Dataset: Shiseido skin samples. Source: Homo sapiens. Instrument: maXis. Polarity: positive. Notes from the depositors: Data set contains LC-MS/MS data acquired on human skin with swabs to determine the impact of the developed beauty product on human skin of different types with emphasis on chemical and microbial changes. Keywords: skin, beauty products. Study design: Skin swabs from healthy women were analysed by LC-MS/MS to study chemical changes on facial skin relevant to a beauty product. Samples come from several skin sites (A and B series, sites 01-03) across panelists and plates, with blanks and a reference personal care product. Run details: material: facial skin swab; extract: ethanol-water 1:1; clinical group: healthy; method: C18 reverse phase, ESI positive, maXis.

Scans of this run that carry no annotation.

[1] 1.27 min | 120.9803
84.959:79  102.971:51  103.996:8  120.977:100

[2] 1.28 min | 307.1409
123.026:38  173.057:39  191.058:59  207.030:49  209.070:79
229.075:37  260.029:39  305.154:100  305.290:39  307.139:68

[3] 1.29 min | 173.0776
87.030:12  97.960:7  106.969:9  109.091:9  113.061:11
133.983:12  154.074:91  154.984:10  163.074:7  173.078:100

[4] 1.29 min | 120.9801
84.960:100  85.025:7  91.025:35  102.011:17  102.975:56
120.984:36

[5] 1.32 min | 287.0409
134.061:7  151.102:5  153.128:4  154.075:100  155.077:5
166.073:5  167.160:6  213.040:7  220.055:5  269.160:12

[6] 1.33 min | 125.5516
87.028:42  88.932:34  99.002:58  102.969:48  105.041:100
106.866:18  106.991:45

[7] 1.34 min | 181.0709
129.981:23  141.960:33  159.969:26  161.967:28  162.007:35
165.111:7  181.070:100

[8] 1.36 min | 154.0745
87.027:4  96.034:5  105.037:7  114.044:20  115.009:5
126.061:4  127.050:5  132.042:5  134.058:8  154.075:100

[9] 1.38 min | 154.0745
87.028:2  96.038:3  96.082:2  105.039:12  115.010:6
134.061:4  136.107:3  138.119:2  144.026:4  154.075:100

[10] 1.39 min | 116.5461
81.683:5  98.284:23  106.501:40  106.695:6  114.044:33
116.546:100

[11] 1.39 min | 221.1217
105.035:5  125.051:17  133.049:5  134.066:4  154.075:100
165.032:4  189.040:4  191.041:5  195.122:4  203.084:4

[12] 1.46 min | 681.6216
115.006:10  154.076:100  189.042:12  191.062:16  307.139:17
481.950:10  547.533:65  547.700:15  548.027:13  616.588:12

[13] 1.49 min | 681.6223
115.009:9  154.076:100  209.075:9  222.121:12  307.144:29
547.528:52  548.023:37  556.535:15  557.057:9  614.606:14

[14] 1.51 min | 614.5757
154.074:49  191.052:12  307.139:21  336.982:13  344.931:17
412.932:12  442.057:14  547.529:100  548.028:15  556.535:23

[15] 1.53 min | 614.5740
154.076:100  251.929:27  307.146:38  319.928:27  351.996:29
372.139:22  547.498:26  547.537:85  547.600:46  556.500:25

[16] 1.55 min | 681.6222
154.077:100  155.076:12  173.053:12  192.057:13  307.089:9
384.156:11  451.939:10  547.531:62  548.022:29  614.585:15

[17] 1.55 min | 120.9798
84.961:100  102.968:51

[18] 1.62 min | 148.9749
84.957:100  105.039:70  113.964:66  118.028:46  125.923:21
127.058:50  128.057:56  130.004:41  133.022:58

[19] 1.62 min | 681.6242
133.015:30  134.059:35  154.079:44  191.055:34  307.142:62
467.973:45  509.958:35  547.537:96  556.543:100  565.948:46

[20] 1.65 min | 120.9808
84.960:100  88.023:28  102.971:80  120.979:97

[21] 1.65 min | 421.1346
173.047:90  193.053:60  211.066:66  246.905:35  287.041:64
303.084:69  305.049:100  327.900:49  328.066:43  369.357:48

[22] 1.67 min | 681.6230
154.075:100  307.148:21  311.131:13  358.009:13  360.255:13
428.837:16  547.545:38  548.036:27  556.543:24  615.080:17

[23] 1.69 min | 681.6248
133.016:17  154.071:88  173.042:18  307.149:28  401.366:18
498.859:22  547.531:100  555.525:18  561.490:20  614.611:19

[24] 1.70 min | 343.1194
171.032:32  173.050:30  226.952:21  227.035:51  229.033:22
303.009:24  307.138:100  308.138:22  341.273:21  343.114:38

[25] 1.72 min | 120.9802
84.960:84  102.971:100

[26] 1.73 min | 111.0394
74.979:15  88.024:48  91.029:21  93.068:46  96.010:100
99.011:52

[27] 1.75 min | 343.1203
115.006:19  177.110:22  191.058:27  227.033:63  229.031:34
245.042:18  307.112:18  307.144:100  341.258:23  343.118:51

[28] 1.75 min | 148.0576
96.033:100  105.038:98  118.146:5  126.049:15  130.010:38
133.025:5

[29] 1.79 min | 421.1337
212.070:24  241.039:31  259.178:26  277.118:29  305.055:100
307.112:46  373.879:29  411.344:33  413.892:35  418.462:34

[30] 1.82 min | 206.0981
139.051:98  146.061:27  148.056:100  148.081:45  184.969:23
186.961:48  186.986:26  187.080:36  195.029:39  206.098:19

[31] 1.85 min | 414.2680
160.132:7  224.050:7  241.041:8  248.078:8  264.178:16
301.880:10  314.834:7  369.382:6  397.259:8  414.269:100

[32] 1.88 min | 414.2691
97.100:4  176.129:4  185.090:4  220.153:7  264.177:11
265.183:5  308.206:16  341.903:5  352.234:9  414.269:100

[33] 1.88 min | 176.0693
95.025:14  154.058:12  156.975:9  157.962:7  157.980:14
158.963:10  176.069:100

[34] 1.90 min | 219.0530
105.034:19  116.066:16  171.032:18  179.059:16  183.101:21
191.063:25  201.121:17  202.982:26  209.085:19  219.053:100

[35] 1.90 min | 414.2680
157.074:8  168.097:7  220.156:34  244.957:8  352.244:6
370.996:7  389.468:7  394.853:7  398.869:7  414.267:100

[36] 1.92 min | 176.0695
117.044:4  151.104:3  154.056:7  156.959:2  158.002:6
158.968:4  159.004:3  159.968:4  167.068:3  176.069:100

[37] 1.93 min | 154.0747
105.038:36  114.044:49  115.009:19  116.047:35  116.997:26
131.974:21  133.012:38  136.105:18  144.033:48  154.074:100

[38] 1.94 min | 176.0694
97.967:4  124.999:4  127.008:6  133.982:5  138.974:4
146.980:5  154.056:23  157.996:1  167.023:4  176.070:100

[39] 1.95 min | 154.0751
87.026:34  96.033:24  96.063:4  96.996:16  112.991:10
115.970:23  125.007:19  133.016:10  144.030:23  154.073:100

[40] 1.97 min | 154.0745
93.033:19  96.035:42  105.039:52  114.043:23  118.943:25
123.055:30  135.959:25  138.955:20  154.071:100

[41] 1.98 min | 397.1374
205.039:4  207.050:3  237.061:4  263.081:11  281.092:6
307.106:11  349.118:7  351.131:100  352.136:19  369.872:4

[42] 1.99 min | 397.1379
263.077:8  281.091:3  307.107:14  351.132:100  352.136:13
353.133:6

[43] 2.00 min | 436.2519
205.043:12  207.060:15  233.073:11  272.018:12  303.113:13
344.962:10  350.965:19  386.868:14  420.355:15  436.253:100

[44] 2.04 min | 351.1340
219.053:30  237.065:100  255.045:18  263.088:17  273.063:11
307.144:23  340.966:10  349.142:18  349.178:19  351.136:97

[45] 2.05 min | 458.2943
264.177:8  308.211:21  322.218:6  325.273:7  352.233:27
353.224:5  396.272:7  397.256:11  415.061:6  458.299:100

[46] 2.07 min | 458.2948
202.144:4  246.170:5  264.183:3  304.973:3  308.207:14
308.276:3  309.209:3  352.232:14  374.083:3  458.295:100

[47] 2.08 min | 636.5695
115.083:17  154.056:17  176.070:100  254.883:16  356.075:16
388.898:30  408.987:15  417.996:18  470.927:24  504.982:21

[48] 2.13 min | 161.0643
102.970:2  114.090:1  117.037:2  119.003:1  126.044:4
130.048:1  139.052:15  143.997:3  148.056:2  161.064:100

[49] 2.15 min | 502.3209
290.192:8  308.203:12  352.233:15  396.261:9  396.286:8
408.994:10  437.240:9  439.202:9  500.294:9  502.321:100

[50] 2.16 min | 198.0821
132.043:2  142.041:2  154.057:9  161.011:2  163.026:4
167.067:2  174.993:2  176.072:21  194.996:2  198.083:100

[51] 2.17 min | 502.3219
176.191:7  246.173:12  264.175:5  272.908:6  308.207:7
326.860:5  352.228:24  370.879:10  396.259:10  502.323:100

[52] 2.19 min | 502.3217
276.118:4  290.196:6  308.211:13  352.231:17  370.884:4
379.217:3  396.257:10  418.881:3  440.283:4  502.324:100

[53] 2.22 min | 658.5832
176.070:12  198.083:100  199.083:7  200.073:4

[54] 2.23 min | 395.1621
193.039:3  207.055:4  219.055:6  263.085:5  307.112:14
314.840:3  351.128:10  365.204:3  368.017:5  395.164:100

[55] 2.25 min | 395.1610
219.050:4  237.068:4  263.079:6  289.092:4  307.102:5
351.133:6  356.907:3  383.359:4  393.173:3  395.164:100

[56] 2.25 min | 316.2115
102.093:18  159.113:12  170.059:11  187.106:19  198.080:12
209.082:11  257.882:15  282.031:18  282.173:11  316.209:100

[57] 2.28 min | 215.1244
97.992:2  124.973:2  139.114:1  157.082:2  169.946:2
174.976:1  190.986:1  196.938:1  215.125:100

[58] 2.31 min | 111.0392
74.977:29  81.520:37  87.003:27  90.523:48  98.513:100
99.534:23  108.540:35

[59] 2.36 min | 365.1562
171.152:20  188.240:8  208.137:20  295.175:15  305.168:19
329.003:14  334.398:4  354.080:13  363.160:23  365.155:100

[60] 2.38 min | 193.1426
117.092:44  136.101:33  156.963:35  174.936:47  174.984:31
175.971:39  176.941:37  176.981:100  191.062:35  193.144:62

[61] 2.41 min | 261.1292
157.084:4  181.051:5  194.906:5  207.090:4  219.055:7
220.996:6  225.062:6  239.069:14  251.058:4  261.128:100

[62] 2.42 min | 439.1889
171.032:3  197.024:3  209.071:4  233.072:2  303.040:3
305.860:3  307.099:3  395.159:3  437.194:5  439.191:100

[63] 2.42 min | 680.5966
167.065:8  198.083:4  220.097:100  221.095:14

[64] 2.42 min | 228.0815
130.978:21  138.034:74  141.114:33  147.034:52  161.997:24
178.998:24  189.043:26  191.002:21  191.078:37  228.081:100

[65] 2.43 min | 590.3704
248.198:3  249.923:3  308.207:5  340.025:4  352.233:5
396.256:10  440.281:4  441.285:3  484.310:11  590.376:100

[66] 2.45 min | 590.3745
264.181:4  308.212:5  352.226:17  388.069:4  396.258:15
440.290:6  441.296:5  446.934:4  518.263:5  590.372:100

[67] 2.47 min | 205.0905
104.031:2  137.014:2  139.049:6  145.017:2  161.064:23
183.078:36  184.074:2  189.044:4  190.043:2  205.091:100

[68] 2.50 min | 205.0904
137.016:5  139.053:3  148.065:6  159.972:4  161.066:8
172.992:4  174.074:5  183.077:18  184.050:5  205.091:100

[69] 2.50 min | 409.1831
146.125:11  166.087:12  209.067:9  211.066:9  249.109:7
279.100:8  302.378:7  303.100:7  407.191:24  409.182:100

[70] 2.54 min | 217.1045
95.088:5  163.961:3  180.902:2  191.056:4  199.972:5
217.106:100

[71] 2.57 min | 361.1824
183.078:9  200.144:17  244.122:11  302.998:10  318.895:7
329.890:17  331.219:9  359.069:10  359.253:12  361.184:100

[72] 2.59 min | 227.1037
113.020:1  145.019:1  160.059:1  161.064:5  163.064:1
183.079:9  189.042:3  205.091:19  207.052:4  227.103:100

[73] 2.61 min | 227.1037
102.020:4  107.084:6  127.109:4  161.064:14  183.076:11
189.042:4  205.089:21  206.095:5  207.052:12  227.102:100

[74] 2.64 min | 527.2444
373.944:2  379.436:3  404.486:1  408.968:3  435.435:1
442.457:1  448.139:2  524.270:1  525.251:2  527.247:100

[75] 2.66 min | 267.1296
75.048:36  89.059:39  109.103:40  131.071:36  166.051:45
191.137:46  215.129:36  219.066:47  247.102:54  267.128:100

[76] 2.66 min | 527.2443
165.088:77  207.099:76  235.049:99  250.124:81  258.073:77
286.121:88  305.925:79  384.145:92  444.693:82  466.154:100

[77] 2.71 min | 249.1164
161.064:2  183.076:2  189.041:3  204.080:1  205.088:11
207.054:2  218.098:1  227.103:9  233.068:4  249.116:100

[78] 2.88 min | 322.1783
89.060:100  101.059:35  133.087:62  172.088:22  177.108:19
247.132:26  261.126:15  305.161:31  317.154:41  322.175:27

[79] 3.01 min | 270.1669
95.083:15  121.031:7  135.104:9  136.103:6  167.083:6
176.984:7  201.078:7  234.959:7  252.960:9  270.167:100

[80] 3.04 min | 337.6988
89.061:82  133.085:100  166.092:42  177.110:57  189.041:34
207.050:29  233.072:29  240.112:31  262.126:40  315.159:37

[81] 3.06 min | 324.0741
121.029:100  194.993:13  213.004:26  227.019:18  245.032:34
257.053:46  259.048:31  266.059:46  277.094:16  311.021:15

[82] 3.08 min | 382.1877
89.058:11  133.085:7  175.057:5  211.080:4  215.921:4
296.892:4  371.197:4  379.684:9  380.178:8  382.189:100

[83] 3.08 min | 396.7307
89.060:100  101.060:56  133.086:94  161.065:34  174.071:34
261.132:37  305.154:35  388.221:45  388.718:34  394.208:35

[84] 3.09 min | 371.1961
89.062:59  107.086:52  143.110:55  157.086:61  207.051:100
217.086:65  247.056:60  303.109:54  308.089:69  331.162:55

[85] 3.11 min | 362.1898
89.061:8  133.085:9  134.090:6  188.098:6  245.068:3
263.076:6  352.200:6  359.684:9  360.191:6  362.190:100

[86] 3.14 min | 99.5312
79.017:73  80.990:52  88.026:100  96.006:74  97.001:81

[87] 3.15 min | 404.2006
133.084:11  157.084:17  191.055:14  249.111:9  270.958:12
309.874:9  339.832:7  393.210:23  401.694:9  404.199:100

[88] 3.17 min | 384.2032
133.085:9  157.093:6  200.091:6  232.126:5  267.083:6
373.220:8  381.698:8  382.204:8  382.692:6  384.204:100

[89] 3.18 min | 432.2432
89.061:61  133.085:100  151.097:21  177.113:35  247.138:17
349.179:40  362.187:19  393.201:22  421.264:18  432.241:47

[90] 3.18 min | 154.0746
78.021:18  105.037:58  113.963:31  124.074:31  133.020:17
154.073:100

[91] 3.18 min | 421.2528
89.058:60  133.085:100  134.087:32  177.113:39  211.065:32
296.150:28  303.139:26  305.049:55  404.230:34  415.223:67

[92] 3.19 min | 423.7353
89.061:74  133.085:85  177.112:25  217.107:28  296.158:27
305.059:27  393.204:48  404.229:33  415.222:100  416.233:26

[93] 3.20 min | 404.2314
89.061:100  133.086:97  177.112:44  232.129:18  254.144:21
262.127:18  283.174:23  284.137:17  381.199:26  395.229:56

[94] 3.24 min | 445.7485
89.060:36  133.085:64  177.108:17  318.164:24  349.186:25
391.192:25  393.212:17  437.233:100  437.732:33  438.234:18

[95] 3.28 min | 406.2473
89.060:62  133.085:99  134.093:31  177.110:100  221.146:30
229.030:27  264.867:23  283.168:27  334.730:24  342.119:31

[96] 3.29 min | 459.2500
87.042:20  89.060:25  99.042:19  111.043:40  133.085:100
177.110:32  196.110:16  331.178:19  348.164:19  457.267:20

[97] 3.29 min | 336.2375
142.124:100  144.073:11  157.080:21  187.144:9  222.078:11
238.169:10  272.900:8  274.199:9  309.903:12  336.237:39

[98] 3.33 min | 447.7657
89.059:27  133.088:47  144.063:20  177.112:37  210.114:19
417.952:24  425.724:20  433.199:24  435.214:33  439.258:100

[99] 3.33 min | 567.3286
89.062:51  133.087:85  145.090:39  177.113:34  284.166:33
474.922:40  531.822:36  547.530:84  564.302:55  567.322:100

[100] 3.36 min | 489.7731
133.084:100  155.069:54  181.089:100  210.152:42  263.145:45
283.333:65  331.219:45  392.096:47  444.454:45  457.218:93

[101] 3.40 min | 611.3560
89.057:45  90.063:38  133.087:88  154.073:56  177.114:100
327.209:31  371.229:33  547.533:31  608.313:42  609.336:31

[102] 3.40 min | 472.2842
89.059:62  131.074:7  133.086:100  134.091:9  177.113:60
199.125:10  277.092:7  283.173:12  305.160:8  327.204:12

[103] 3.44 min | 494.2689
89.060:37  133.086:100  177.112:24  189.042:7  199.132:7
221.139:23  471.901:8  478.228:6  479.239:8  494.263:17

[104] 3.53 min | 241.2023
95.089:9  123.114:44  123.139:18  145.041:17  157.082:17
158.992:14  193.033:17  223.113:20  230.937:15  241.206:100

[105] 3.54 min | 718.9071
87.047:37  89.060:81  133.086:80  177.114:100  195.126:69
426.250:47  437.241:78  503.302:35  710.385:48  711.388:45

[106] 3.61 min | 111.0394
79.019:78  94.855:100

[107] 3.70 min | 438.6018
89.060:67  124.084:13  133.085:100  146.093:20  164.104:16
177.112:72  199.126:18  221.139:24  232.130:16  283.176:16

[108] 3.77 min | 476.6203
89.061:55  131.069:10  133.086:100  134.088:8  146.093:5
155.098:14  168.105:5  177.112:45  221.140:15  283.173:13

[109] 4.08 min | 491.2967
189.044:9  207.061:11  233.069:25  251.077:9  277.095:44
304.836:7  398.420:6  407.106:6  446.242:100  447.245:21

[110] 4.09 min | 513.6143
89.060:92  101.060:48  133.084:59  177.115:100  189.044:53
199.105:50  357.948:56  442.069:49  457.980:47  478.276:67

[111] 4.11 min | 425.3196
87.043:13  170.154:100  171.160:13  339.964:14  364.801:18
381.079:15  387.983:15  408.299:99  409.279:24  415.378:24

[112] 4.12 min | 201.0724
105.033:8  164.945:8  191.059:11  201.072:100

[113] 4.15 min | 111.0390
79.019:100  79.104:4  92.985:25  97.029:32  100.033:98

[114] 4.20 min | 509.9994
133.083:36  164.108:20  227.921:18  236.957:24  239.155:20
334.683:18  426.829:21  445.012:19  498.997:22  507.500:100

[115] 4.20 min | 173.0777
100.075:39  131.069:5  132.102:29  154.991:15  173.076:100

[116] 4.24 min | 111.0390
82.024:53  88.023:100  91.024:43  91.927:9  97.029:23
99.016:70  100.032:29  105.014:47

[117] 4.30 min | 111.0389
87.003:67  88.026:79  93.882:10  97.030:100  100.032:75
100.989:8  111.038:54

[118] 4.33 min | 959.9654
268.097:20  417.101:16  453.320:16  500.668:23  869.539:18
870.851:17  910.277:16  922.025:20  958.020:30  959.966:100
